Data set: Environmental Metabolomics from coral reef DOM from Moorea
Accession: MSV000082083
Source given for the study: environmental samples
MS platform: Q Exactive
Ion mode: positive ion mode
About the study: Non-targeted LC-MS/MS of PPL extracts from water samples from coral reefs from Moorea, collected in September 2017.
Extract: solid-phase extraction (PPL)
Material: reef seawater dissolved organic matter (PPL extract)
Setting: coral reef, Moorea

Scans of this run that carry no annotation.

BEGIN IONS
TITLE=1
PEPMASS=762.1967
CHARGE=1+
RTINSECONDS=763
91.0575 100
167.0557 45
223.0640 18
225.0430 34
239.0954 19
285.0089 32
299.0615 66
300.0623 34
301.0594 52
355.0703 50
356.0719 22
357.0687 52
359.0292 27
361.0276 26
END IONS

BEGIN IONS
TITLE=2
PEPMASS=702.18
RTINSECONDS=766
91.0576 79
156.1750 31
167.0558 54
226.9523 31
227.2014 32
237.0790 40
239.0963 47
285.0102 36
299.0619 100
344.9770 46
355.0707 65
359.0296 38
371.0637 30
415.0374 61
END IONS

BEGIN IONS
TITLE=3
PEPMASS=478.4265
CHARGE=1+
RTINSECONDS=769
109.1014 7
154.1229 51
186.1492 100
196.2080 4
446.3990 5
END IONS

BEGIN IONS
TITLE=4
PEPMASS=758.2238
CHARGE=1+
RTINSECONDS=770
91.0575 33
149.0452 15
167.0559 37
221.0849 7
225.0434 18
239.0954 27
281.0513 10
285.0109 10
299.0618 100
344.9772 18
355.0704 12
359.0294 37
415.0377 13
429.0893 11
END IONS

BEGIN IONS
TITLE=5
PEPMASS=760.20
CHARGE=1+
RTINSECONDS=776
91.0576 53
167.0559 15
223.0643 46
225.0434 46
268.9788 9
281.0525 11
285.0096 70
299.0618 100
355.0708 97
359.0301 24
371.0652 66
371.1042 19
373.0837 10
429.0887 13
END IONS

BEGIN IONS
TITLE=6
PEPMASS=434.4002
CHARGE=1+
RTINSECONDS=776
91.0544 26
93.0701 46
95.0859 5
109.0650 4
117.0700 4
119.0857 90
123.0804 3
136.1123 100
138.1283 6
151.1120 41
168.1386 38
284.2938 10
402.3726 9
END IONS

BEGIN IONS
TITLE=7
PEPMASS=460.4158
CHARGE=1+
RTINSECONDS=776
81.0703 5
91.0544 24
93.0701 44
95.0857 8
109.0651 4
109.1013 4
117.0701 4
119.0858 80
121.1015 4
136.1124 100
138.1279 6
151.1121 34
168.1387 40
428.3893 10
END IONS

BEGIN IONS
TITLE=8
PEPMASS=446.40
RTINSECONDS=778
81.0701 7
83.0858 6
91.0543 12
93.0701 40
95.0857 17
109.1013 10
110.0966 6
111.0806 5
119.0857 29
133.1013 4
136.1123 26
137.0964 13
154.1230 100
310.3105 9
END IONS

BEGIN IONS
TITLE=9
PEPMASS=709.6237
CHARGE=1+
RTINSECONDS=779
364.3486 1
369.9348 1
369.9820 1
428.3506 12
454.3661 12
707.8654 1
709.6235 100
END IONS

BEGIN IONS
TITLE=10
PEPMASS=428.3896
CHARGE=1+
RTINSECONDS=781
91.0543 12
93.0701 11
119.0858 100
136.1123 32
310.3100 3
END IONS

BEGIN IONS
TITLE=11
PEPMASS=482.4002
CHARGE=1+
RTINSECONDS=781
79.0544 17
81.0702 84
93.0702 25
95.0858 44
107.0857 24
108.0811 16
109.1014 18
121.1015 16
133.1018 14
137.1325 12
138.0920 22
149.1329 16
227.2014 37
482.3983 100
END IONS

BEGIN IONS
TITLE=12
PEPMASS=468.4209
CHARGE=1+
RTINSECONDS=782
81.0703 100
84.0812 44
93.0701 26
95.0855 49
96.0810 12
107.0858 47
109.1014 39
121.1013 15
123.1168 12
133.1014 14
135.1168 15
152.1437 34
220.2069 27
410.3788 15
END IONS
